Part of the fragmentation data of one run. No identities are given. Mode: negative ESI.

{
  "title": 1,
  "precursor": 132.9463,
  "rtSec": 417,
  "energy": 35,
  "mass_to_charge": [50.2484, 50.8535, 52.0971, 54.7840, 54.9326, 57.1915, 59.0135, 74.2568, 77.1766, 98.7658, 126.7679],
  "RelativeIntensity": [3.59, 3.08, 3.36, 3.21, 3.33, 3.52, 100.00, 3.32, 3.27, 3.47, 3.25]
}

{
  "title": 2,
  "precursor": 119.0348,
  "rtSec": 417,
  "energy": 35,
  "mass_to_charge": [59.0135],
  "RelativeIntensity": [100.00]
}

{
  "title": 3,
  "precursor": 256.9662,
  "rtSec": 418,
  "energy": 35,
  "mass_to_charge": [59.0135, 60.0167, 61.0177, 156.9905, 158.9885],
  "RelativeIntensity": [100.00, 1.35, 2.69, 2.67, 2.13]
}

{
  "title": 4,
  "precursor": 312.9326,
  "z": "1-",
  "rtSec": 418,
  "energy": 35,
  "mass_to_charge": [59.0135, 59.0602, 73.9682, 89.0015, 109.9064, 116.9718, 152.9519, 156.9905, 172.0959, 253.2169],
  "RelativeIntensity": [100.00, 4.89, 4.88, 4.53, 4.80, 18.25, 4.50, 10.44, 4.92, 14.99]
}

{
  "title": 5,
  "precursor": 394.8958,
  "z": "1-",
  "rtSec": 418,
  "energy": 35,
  "mass_to_charge": [59.0135, 116.9720, 141.0163, 142.9746, 156.9904, 158.9884, 260.8329, 264.8192],
  "RelativeIntensity": [100.00, 4.79, 10.88, 11.84, 32.23, 6.55, 3.89, 3.57]
}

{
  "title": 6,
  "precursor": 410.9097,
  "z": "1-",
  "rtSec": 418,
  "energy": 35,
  "mass_to_charge": [55.0616, 59.0135, 83.9366, 87.9557, 116.9721, 149.9787, 150.0003, 150.0107, 156.9902, 368.8138],
  "RelativeIntensity": [10.51, 100.00, 10.50, 11.20, 63.82, 11.52, 17.36, 12.83, 38.35, 12.19]
}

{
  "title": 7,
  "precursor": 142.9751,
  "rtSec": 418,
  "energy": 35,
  "mass_to_charge": [59.0135, 60.0168, 61.0178],
  "RelativeIntensity": [100.00, 4.24, 2.87]
}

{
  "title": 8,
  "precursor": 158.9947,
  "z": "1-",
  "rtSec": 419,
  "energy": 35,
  "mass_to_charge": [59.0135, 60.0169, 61.0177],
  "RelativeIntensity": [100.00, 2.18, 5.19]
}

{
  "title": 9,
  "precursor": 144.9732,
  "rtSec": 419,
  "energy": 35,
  "mass_to_charge": [56.9953, 59.0135, 60.0167, 61.0177, 61.9878, 116.0121],
  "RelativeIntensity": [3.03, 100.00, 4.79, 4.97, 3.71, 2.52]
}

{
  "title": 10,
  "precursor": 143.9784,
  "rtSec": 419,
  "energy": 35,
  "mass_to_charge": [59.0135, 60.0168, 61.0178, 61.9880, 72.0460, 99.0059, 113.8896, 128.9165],
  "RelativeIntensity": [100.00, 23.46, 16.56, 14.16, 1.40, 3.07, 1.51, 1.62]
}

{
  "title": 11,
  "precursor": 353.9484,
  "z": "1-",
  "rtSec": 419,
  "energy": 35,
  "mass_to_charge": [54.9753, 59.0135, 60.0168, 81.0429, 114.9799, 118.9693, 156.9904, 157.9938, 158.9885, 200.0242, 255.2314],
  "RelativeIntensity": [2.70, 100.00, 12.06, 2.92, 4.03, 4.09, 26.54, 7.70, 5.78, 3.07, 3.14]
}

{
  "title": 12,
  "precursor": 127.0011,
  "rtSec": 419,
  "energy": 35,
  "mass_to_charge": [59.0135],
  "RelativeIntensity": [100.00]
}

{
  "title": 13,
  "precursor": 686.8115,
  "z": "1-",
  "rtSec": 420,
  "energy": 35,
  "mass_to_charge": [52.9233, 59.0134, 127.0009, 141.0165, 176.9139, 204.9697, 238.8353, 243.1129, 246.9811, 248.2595, 286.9736],
  "RelativeIntensity": [21.28, 100.00, 27.42, 91.50, 26.00, 29.88, 23.52, 23.03, 60.74, 22.36, 36.84]
}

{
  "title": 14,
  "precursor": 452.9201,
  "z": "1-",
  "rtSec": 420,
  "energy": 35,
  "mass_to_charge": [59.0135, 156.9905, 158.8457, 251.2418, 282.1588, 318.2210, 346.1367],
  "RelativeIntensity": [75.93, 100.00, 12.16, 10.97, 11.92, 13.21, 12.14]
}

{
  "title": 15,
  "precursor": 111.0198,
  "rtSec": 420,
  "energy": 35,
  "mass_to_charge": [78.6201, 91.8721, 107.0586, 111.0193],
  "RelativeIntensity": [38.55, 39.36, 40.94, 100.00]
}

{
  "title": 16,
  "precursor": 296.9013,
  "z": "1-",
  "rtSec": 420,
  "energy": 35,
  "mass_to_charge": [53.0723, 54.9545, 59.0135, 61.0887, 72.0008, 76.0925, 79.9384, 116.9721, 141.0162, 159.1626, 163.8620, 256.0633],
  "RelativeIntensity": [4.76, 4.99, 100.00, 4.44, 4.36, 4.47, 4.05, 98.14, 13.84, 4.90, 4.11, 4.59]
}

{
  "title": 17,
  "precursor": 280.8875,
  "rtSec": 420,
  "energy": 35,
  "mass_to_charge": [59.0135, 60.0168, 61.0176, 76.9330, 99.0058, 116.9721, 127.0007, 141.0165, 142.9745, 150.0088, 150.0481, 150.1351],
  "RelativeIntensity": [100.00, 3.45, 2.66, 2.31, 6.21, 55.13, 4.15, 20.98, 3.13, 2.55, 3.02, 2.84]
}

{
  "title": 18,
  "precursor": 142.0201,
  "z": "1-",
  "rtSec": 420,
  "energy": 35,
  "mass_to_charge": [59.0135, 60.0169],
  "RelativeIntensity": [100.00, 20.43]
}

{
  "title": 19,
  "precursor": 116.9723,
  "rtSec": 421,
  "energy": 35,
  "mass_to_charge": [57.4799, 59.0135, 60.3921, 73.0292, 75.0082, 78.4666, 85.8541, 94.4766, 98.7437, 100.5161, 101.3577],
  "RelativeIntensity": [2.93, 100.00, 2.98, 23.43, 4.04, 3.01, 2.89, 3.08, 2.59, 2.87, 2.87]
}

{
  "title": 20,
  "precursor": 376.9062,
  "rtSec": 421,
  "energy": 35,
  "mass_to_charge": [59.0135, 59.0461, 61.9053, 66.0037, 68.9498, 99.0059, 127.0007, 141.0165, 181.0089],
  "RelativeIntensity": [81.64, 4.40, 4.38, 4.52, 5.14, 8.44, 11.63, 100.00, 9.14]
}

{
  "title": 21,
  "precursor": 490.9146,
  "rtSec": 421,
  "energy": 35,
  "mass_to_charge": [56.0357, 59.0134, 127.1495, 141.0166, 181.9451, 293.6763],
  "RelativeIntensity": [34.64, 100.00, 37.18, 80.03, 36.79, 40.50]
}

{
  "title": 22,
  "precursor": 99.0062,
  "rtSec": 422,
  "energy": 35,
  "mass_to_charge": [51.5945, 53.8575, 59.0135, 59.9994, 63.0840, 69.1343, 72.1265, 79.3824],
  "RelativeIntensity": [1.61, 1.81, 100.00, 1.81, 1.74, 1.79, 1.81, 1.57]
}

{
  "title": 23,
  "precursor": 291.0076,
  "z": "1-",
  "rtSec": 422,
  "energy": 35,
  "mass_to_charge": [59.0135, 127.0009, 141.0165],
  "RelativeIntensity": [100.00, 73.34, 36.57]
}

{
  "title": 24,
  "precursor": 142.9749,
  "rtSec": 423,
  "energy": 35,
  "mass_to_charge": [59.0135, 60.0169, 60.9927, 61.0177, 99.0060],
  "RelativeIntensity": [100.00, 41.72, 1.39, 31.45, 3.58]
}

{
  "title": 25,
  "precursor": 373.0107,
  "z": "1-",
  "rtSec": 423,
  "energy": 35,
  "mass_to_charge": [59.0135, 127.0009, 128.0042, 141.0165, 142.0198, 209.0040, 223.0196],
  "RelativeIntensity": [64.21, 100.00, 1.37, 75.98, 1.27, 4.36, 1.85]
}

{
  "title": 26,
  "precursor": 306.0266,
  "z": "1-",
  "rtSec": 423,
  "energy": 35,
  "mass_to_charge": [59.0135, 60.0169, 127.0008, 141.0165, 142.0199, 143.0206],
  "RelativeIntensity": [100.00, 20.76, 1.94, 47.05, 26.20, 1.28]
}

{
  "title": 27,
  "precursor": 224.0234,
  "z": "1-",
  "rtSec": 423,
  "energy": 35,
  "mass_to_charge": [59.0135, 60.0169, 141.0165, 142.0199],
  "RelativeIntensity": [100.00, 34.28, 10.64, 12.48]
}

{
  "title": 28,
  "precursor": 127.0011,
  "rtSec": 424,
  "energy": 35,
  "mass_to_charge": [59.0135],
  "RelativeIntensity": [100.00]
}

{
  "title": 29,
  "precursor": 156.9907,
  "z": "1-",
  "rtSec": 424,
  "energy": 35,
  "mass_to_charge": [59.0135],
  "RelativeIntensity": [100.00]
}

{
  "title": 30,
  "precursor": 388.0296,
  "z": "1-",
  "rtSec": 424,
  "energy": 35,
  "mass_to_charge": [59.0135, 60.0168, 61.0178, 127.0009, 141.0165, 142.0198, 143.0206, 223.0195, 224.0231],
  "RelativeIntensity": [72.56, 10.78, 1.06, 3.43, 100.00, 35.42, 2.59, 3.07, 2.35]
}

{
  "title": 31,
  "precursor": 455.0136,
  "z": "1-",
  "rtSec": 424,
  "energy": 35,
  "mass_to_charge": [59.0135, 127.0009, 128.0043, 141.0165, 142.0199, 209.0039, 223.0196, 291.0071, 305.0224],
  "RelativeIntensity": [46.97, 97.12, 1.19, 100.00, 1.46, 12.36, 7.73, 6.29, 2.25]
}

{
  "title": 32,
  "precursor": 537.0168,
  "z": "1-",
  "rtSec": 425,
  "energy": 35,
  "mass_to_charge": [59.0135, 127.0008, 141.0165, 142.0199, 209.0039, 223.0196, 291.0070, 305.0226, 373.0103],
  "RelativeIntensity": [28.37, 75.54, 100.00, 1.50, 16.10, 14.45, 21.09, 10.27, 2.47]
}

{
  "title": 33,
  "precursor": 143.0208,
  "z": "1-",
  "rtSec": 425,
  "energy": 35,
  "mass_to_charge": [59.0135, 60.0168, 60.9927, 61.0178, 99.0060],
  "RelativeIntensity": [100.00, 23.49, 2.26, 41.60, 5.39]
}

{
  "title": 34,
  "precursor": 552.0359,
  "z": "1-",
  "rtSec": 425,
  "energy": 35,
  "mass_to_charge": [59.0135, 60.0168, 127.0009, 141.0165, 142.0198, 143.0206, 223.0196, 224.0230, 246.9808, 305.0227, 306.0261, 328.9838, 388.0289, 410.9872],
  "RelativeIntensity": [28.56, 2.95, 2.17, 100.00, 23.10, 1.33, 14.09, 5.60, 6.21, 10.93, 8.27, 5.30, 1.08, 2.16]
}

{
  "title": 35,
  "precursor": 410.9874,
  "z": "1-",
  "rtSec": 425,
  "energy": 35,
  "mass_to_charge": [59.0135, 141.0165, 142.0197, 164.9776, 182.9884, 246.9808, 247.9842, 328.9838],
  "RelativeIntensity": [38.62, 60.01, 1.06, 3.49, 2.72, 100.00, 1.72, 12.48]
}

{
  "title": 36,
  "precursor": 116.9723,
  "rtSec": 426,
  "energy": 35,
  "mass_to_charge": [54.9677, 57.8845, 59.0135, 59.7375, 70.7562, 73.0292, 91.8224, 95.7628, 111.7443],
  "RelativeIntensity": [2.30, 2.13, 100.00, 2.30, 2.58, 14.29, 2.49, 2.37, 2.57]
}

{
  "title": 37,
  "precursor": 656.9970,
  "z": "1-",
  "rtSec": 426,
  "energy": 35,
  "mass_to_charge": [59.0135, 141.0165, 142.0199, 164.9778, 182.9883, 188.9388, 246.9809, 247.9838, 270.9420, 328.9838, 329.9872, 352.9449, 410.9868, 411.9894, 434.9479, 492.9903, 516.9510, 598.9551],
  "RelativeIntensity": [22.40, 58.64, 1.28, 3.07, 1.68, 1.21, 100.00, 1.23, 7.49, 68.46, 1.32, 7.93, 49.22, 1.11, 5.07, 2.58, 1.15, 1.37]
}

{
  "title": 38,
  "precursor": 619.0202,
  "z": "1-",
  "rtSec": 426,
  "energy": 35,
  "mass_to_charge": [59.0135, 127.0009, 141.0165, 142.0198, 209.0039, 223.0196, 291.0070, 305.0226, 373.0101, 387.0256],
  "RelativeIntensity": [25.12, 62.35, 100.00, 1.45, 13.46, 14.61, 26.32, 19.23, 9.25, 4.17]
}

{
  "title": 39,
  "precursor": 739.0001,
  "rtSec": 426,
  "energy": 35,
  "mass_to_charge": [59.0135, 141.0165, 164.9776, 182.9882, 246.9809, 247.9843, 270.9423, 328.9839, 352.9450, 410.9868, 411.9908, 434.9479, 492.9898, 516.9513, 574.9920],
  "RelativeIntensity": [15.62, 47.97, 2.60, 1.42, 100.00, 1.07, 4.51, 67.77, 6.19, 63.77, 1.31, 4.25, 10.38, 1.08, 1.97]
}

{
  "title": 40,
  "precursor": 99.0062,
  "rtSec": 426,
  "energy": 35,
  "mass_to_charge": [53.2781, 55.4974, 56.3986, 56.4871, 56.9650, 59.0135, 59.8778, 74.6379, 76.5811, 77.7633, 85.1870, 88.7614, 96.3028],
  "RelativeIntensity": [1.46, 1.49, 1.52, 1.34, 1.50, 100.00, 1.59, 1.72, 1.87, 2.08, 1.50, 1.83, 1.52]
}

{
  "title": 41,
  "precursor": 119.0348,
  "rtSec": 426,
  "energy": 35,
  "mass_to_charge": [59.0135],
  "RelativeIntensity": [100.00]
}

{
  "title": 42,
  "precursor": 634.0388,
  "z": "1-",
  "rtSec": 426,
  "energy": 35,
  "mass_to_charge": [59.0135, 60.0168, 127.0009, 141.0165, 142.0198, 223.0196, 224.0231, 246.9808, 305.0227, 306.0261, 328.9840, 387.0255, 388.0291, 410.9867],
  "RelativeIntensity": [25.00, 2.37, 1.96, 100.00, 21.62, 13.59, 5.44, 6.75, 17.46, 11.40, 5.21, 4.52, 4.43, 3.09]
}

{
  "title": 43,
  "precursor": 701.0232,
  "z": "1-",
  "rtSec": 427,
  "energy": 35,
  "mass_to_charge": [59.0135, 127.0008, 141.0165, 142.0197, 209.0040, 223.0196, 291.0070, 305.0226, 373.0099, 387.0256, 455.0118],
  "RelativeIntensity": [20.98, 50.10, 100.00, 1.11, 12.29, 17.08, 29.37, 26.66, 16.53, 10.73, 2.39]
}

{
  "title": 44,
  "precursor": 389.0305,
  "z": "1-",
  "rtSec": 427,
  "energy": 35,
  "mass_to_charge": [59.0135, 60.0169, 61.0178, 99.0061, 127.0009, 141.0165, 142.0199, 143.0207, 181.0091, 223.0198, 224.0231, 225.0234],
  "RelativeIntensity": [75.20, 6.33, 9.44, 1.92, 12.90, 100.00, 16.87, 25.63, 1.09, 2.84, 1.06, 1.63]
}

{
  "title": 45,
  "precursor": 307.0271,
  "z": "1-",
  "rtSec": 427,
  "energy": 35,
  "mass_to_charge": [59.0135, 60.0169, 61.0178, 99.0059, 127.0009, 141.0165, 142.0199, 143.0206, 143.1074],
  "RelativeIntensity": [100.00, 10.68, 20.80, 1.10, 8.84, 43.21, 11.03, 21.81, 1.83]
}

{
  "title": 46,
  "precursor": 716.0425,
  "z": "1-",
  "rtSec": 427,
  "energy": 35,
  "mass_to_charge": [59.0135, 60.0168, 127.0008, 141.0165, 142.0198, 143.0207, 223.0196, 224.0231, 246.9808, 305.0226, 306.0261, 328.9836, 387.0257, 388.0293, 410.9869, 469.0286, 470.0330],
  "RelativeIntensity": [22.07, 2.19, 1.78, 100.00, 18.41, 1.09, 16.81, 5.58, 3.77, 24.38, 12.96, 2.18, 10.89, 8.78, 2.26, 1.67, 1.27]
}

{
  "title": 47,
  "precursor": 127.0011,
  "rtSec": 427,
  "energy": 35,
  "mass_to_charge": [59.0135],
  "RelativeIntensity": [100.00]
}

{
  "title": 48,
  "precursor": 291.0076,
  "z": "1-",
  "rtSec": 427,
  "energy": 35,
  "mass_to_charge": [59.0135, 127.0009, 141.0165],
  "RelativeIntensity": [100.00, 75.24, 36.91]
}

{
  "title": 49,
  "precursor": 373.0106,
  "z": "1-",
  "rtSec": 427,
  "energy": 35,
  "mass_to_charge": [59.0135, 127.0009, 141.0165, 142.0199, 209.0039, 223.0197],
  "RelativeIntensity": [63.82, 100.00, 75.34, 1.13, 4.86, 1.71]
}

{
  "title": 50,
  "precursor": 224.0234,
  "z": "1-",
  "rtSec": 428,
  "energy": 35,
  "mass_to_charge": [59.0135, 60.0169, 141.0165, 142.0199],
  "RelativeIntensity": [100.00, 33.98, 10.41, 13.12]
}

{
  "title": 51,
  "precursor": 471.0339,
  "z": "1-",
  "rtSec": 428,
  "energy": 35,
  "mass_to_charge": [59.0135, 60.0168, 61.0177, 127.0009, 141.0165, 142.0198, 143.0206, 181.0092, 209.0041, 223.0196, 224.0227, 225.0240, 246.9808, 263.0120, 305.0227, 307.0272, 328.9838, 345.0149],
  "RelativeIntensity": [45.04, 3.02, 4.13, 9.56, 100.00, 14.09, 18.87, 1.05, 1.25, 8.75, 1.76, 3.02, 14.43, 2.77, 1.51, 1.97, 8.54, 1.26]
}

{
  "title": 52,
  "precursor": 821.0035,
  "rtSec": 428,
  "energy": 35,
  "mass_to_charge": [59.0135, 141.0165, 164.9776, 182.9881, 223.0196, 246.9809, 270.9423, 328.9839, 352.9451, 410.9868, 434.9481, 492.9898, 516.9505, 574.9929, 656.9935],
  "RelativeIntensity": [12.37, 40.82, 1.97, 1.12, 1.31, 100.00, 3.29, 74.12, 5.54, 67.29, 3.60, 20.92, 1.55, 10.54, 1.21]
}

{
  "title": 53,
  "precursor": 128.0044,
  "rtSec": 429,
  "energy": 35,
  "mass_to_charge": [59.0135, 60.0169],
  "RelativeIntensity": [100.00, 21.29]
}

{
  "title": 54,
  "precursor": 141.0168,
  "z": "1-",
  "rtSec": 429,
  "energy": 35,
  "mass_to_charge": [59.0135],
  "RelativeIntensity": [100.00]
}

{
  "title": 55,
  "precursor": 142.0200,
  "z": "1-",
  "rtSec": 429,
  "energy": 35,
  "mass_to_charge": [59.0135, 60.0168],
  "RelativeIntensity": [100.00, 21.11]
}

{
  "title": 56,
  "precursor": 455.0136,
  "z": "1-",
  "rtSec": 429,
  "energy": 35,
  "mass_to_charge": [59.0135, 127.0009, 128.0042, 141.0165, 142.0199, 209.0040, 223.0197, 291.0070, 305.0229],
  "RelativeIntensity": [48.56, 97.71, 1.10, 100.00, 1.52, 12.44, 8.26, 6.70, 2.06]
}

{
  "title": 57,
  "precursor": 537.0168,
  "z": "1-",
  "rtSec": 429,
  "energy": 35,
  "mass_to_charge": [59.0135, 127.0009, 128.0042, 141.0165, 142.0198, 209.0040, 223.0196, 291.0070, 305.0227, 373.0099],
  "RelativeIntensity": [28.76, 76.46, 1.11, 100.00, 2.09, 15.81, 13.87, 21.01, 10.61, 2.50]
}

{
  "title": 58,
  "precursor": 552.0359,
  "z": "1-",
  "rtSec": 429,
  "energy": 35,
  "mass_to_charge": [59.0135, 60.0168, 127.0009, 141.0165, 142.0198, 143.0206, 223.0196, 224.0230, 246.9808, 263.0122, 305.0226, 306.0260, 328.9839, 388.0291, 410.9867],
  "RelativeIntensity": [28.22, 2.85, 1.56, 100.00, 22.62, 1.40, 14.11, 5.96, 6.82, 1.17, 11.37, 9.00, 5.16, 1.14, 1.66]
}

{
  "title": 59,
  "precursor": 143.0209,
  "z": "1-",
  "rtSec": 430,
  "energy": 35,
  "mass_to_charge": [59.0135, 60.0168, 60.9928, 61.0178, 99.0060],
  "RelativeIntensity": [100.00, 22.96, 2.52, 44.17, 5.74]
}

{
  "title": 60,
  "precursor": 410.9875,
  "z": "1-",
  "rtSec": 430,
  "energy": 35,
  "mass_to_charge": [59.0135, 141.0165, 142.0197, 164.9776, 182.9885, 246.9808, 247.9836, 328.9838],
  "RelativeIntensity": [42.60, 63.43, 1.47, 4.57, 2.17, 100.00, 2.21, 12.76]
}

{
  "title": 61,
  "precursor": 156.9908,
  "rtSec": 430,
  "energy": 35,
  "mass_to_charge": [59.0135],
  "RelativeIntensity": [100.00]
}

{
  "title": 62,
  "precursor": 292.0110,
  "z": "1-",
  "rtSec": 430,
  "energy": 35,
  "mass_to_charge": [59.0135, 60.0169, 61.0176, 99.0061, 127.0008, 127.9958, 128.0042, 129.0049, 141.0165, 142.0199, 143.0208, 187.0951, 281.6966, 283.7650],
  "RelativeIntensity": [100.00, 23.32, 1.41, 1.06, 59.96, 3.66, 26.68, 2.73, 27.29, 18.74, 1.31, 1.08, 1.04, 1.17]
}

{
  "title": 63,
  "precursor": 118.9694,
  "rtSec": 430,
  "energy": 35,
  "mass_to_charge": [59.0135],
  "RelativeIntensity": [100.00]
}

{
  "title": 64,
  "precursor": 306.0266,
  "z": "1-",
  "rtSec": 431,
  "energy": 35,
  "mass_to_charge": [59.0135, 60.0169, 61.0178, 141.0166, 142.0199, 143.0206],
  "RelativeIntensity": [100.00, 20.62, 1.04, 46.44, 26.56, 1.14]
}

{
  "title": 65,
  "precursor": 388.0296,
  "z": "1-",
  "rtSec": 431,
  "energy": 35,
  "mass_to_charge": [59.0135, 60.0168, 127.0010, 141.0165, 142.0199, 143.0206, 223.0196, 224.0231],
  "RelativeIntensity": [74.07, 11.15, 1.47, 100.00, 37.82, 2.73, 3.12, 2.29]
}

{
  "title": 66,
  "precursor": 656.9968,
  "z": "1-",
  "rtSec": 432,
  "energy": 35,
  "mass_to_charge": [59.0135, 141.0165, 142.0200, 164.9776, 182.9883, 188.9390, 246.9809, 247.9843, 270.9421, 328.9839, 329.9873, 352.9450, 410.9868, 411.9900, 434.9480, 492.9901, 516.9506, 598.9543],
  "RelativeIntensity": [23.40, 54.59, 1.00, 2.69, 1.45, 1.34, 100.00, 1.40, 9.20, 64.94, 1.30, 8.64, 46.68, 1.35, 6.02, 2.41, 1.57, 1.13]
}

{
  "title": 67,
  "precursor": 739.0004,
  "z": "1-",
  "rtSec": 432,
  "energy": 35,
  "mass_to_charge": [59.0135, 141.0165, 164.9776, 182.9884, 223.0196, 246.9809, 247.9845, 270.9423, 328.9838, 329.9872, 352.9452, 410.9868, 411.9902, 434.9483, 492.9899, 516.9510, 574.9918],
  "RelativeIntensity": [17.36, 50.68, 2.45, 1.41, 1.02, 100.00, 1.32, 5.73, 66.60, 1.22, 7.06, 64.89, 1.36, 5.22, 10.66, 1.64, 2.28]
}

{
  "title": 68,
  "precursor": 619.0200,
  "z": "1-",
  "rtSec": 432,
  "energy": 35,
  "mass_to_charge": [59.0135, 127.0008, 141.0165, 142.0198, 209.0040, 223.0196, 291.0070, 305.0226, 373.0100, 387.0258],
  "RelativeIntensity": [26.42, 61.52, 100.00, 1.15, 12.48, 14.84, 24.95, 18.18, 8.60, 3.79]
}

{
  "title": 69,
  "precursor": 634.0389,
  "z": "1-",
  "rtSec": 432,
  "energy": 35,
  "mass_to_charge": [59.0135, 60.0168, 127.0010, 141.0165, 142.0198, 143.0206, 223.0196, 224.0230, 246.9808, 305.0227, 306.0261, 328.9839, 387.0258, 388.0291, 410.9871],
  "RelativeIntensity": [25.78, 2.79, 1.21, 100.00, 21.80, 1.05, 14.43, 5.69, 6.93, 19.09, 11.22, 4.82, 4.82, 4.91, 2.99]
}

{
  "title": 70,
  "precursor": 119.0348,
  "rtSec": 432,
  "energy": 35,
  "mass_to_charge": [59.0135],
  "RelativeIntensity": [100.00]
}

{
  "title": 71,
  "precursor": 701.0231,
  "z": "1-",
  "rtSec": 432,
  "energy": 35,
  "mass_to_charge": [59.0135, 127.0008, 141.0165, 142.0198, 209.0040, 223.0196, 291.0070, 305.0226, 373.0099, 387.0258, 455.0127],
  "RelativeIntensity": [21.50, 48.68, 100.00, 1.28, 12.29, 17.24, 27.81, 25.10, 15.66, 10.78, 2.46]
}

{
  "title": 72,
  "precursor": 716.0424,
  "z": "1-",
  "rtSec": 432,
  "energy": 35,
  "mass_to_charge": [59.0135, 60.0169, 141.0165, 142.0198, 223.0196, 224.0230, 246.9807, 305.0226, 306.0261, 328.9840, 387.0256, 388.0290, 410.9869, 469.0292, 470.0324],
  "RelativeIntensity": [22.63, 1.88, 100.00, 18.37, 17.32, 5.77, 3.17, 25.32, 13.66, 2.04, 11.54, 8.94, 2.45, 1.52, 1.27]
}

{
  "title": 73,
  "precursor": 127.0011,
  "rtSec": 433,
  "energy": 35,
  "mass_to_charge": [59.0135],
  "RelativeIntensity": [100.00]
}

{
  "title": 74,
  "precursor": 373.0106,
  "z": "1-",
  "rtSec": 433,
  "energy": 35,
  "mass_to_charge": [59.0135, 127.0009, 128.0042, 141.0165, 209.0040, 223.0197],
  "RelativeIntensity": [63.77, 100.00, 1.33, 76.51, 4.54, 1.60]
}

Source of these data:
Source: Vibrio cholerae
Mass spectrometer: Thermo Fusion Orbitrap
Method: hilic neg
Material: bacterial cells
Strain: N16961 background
This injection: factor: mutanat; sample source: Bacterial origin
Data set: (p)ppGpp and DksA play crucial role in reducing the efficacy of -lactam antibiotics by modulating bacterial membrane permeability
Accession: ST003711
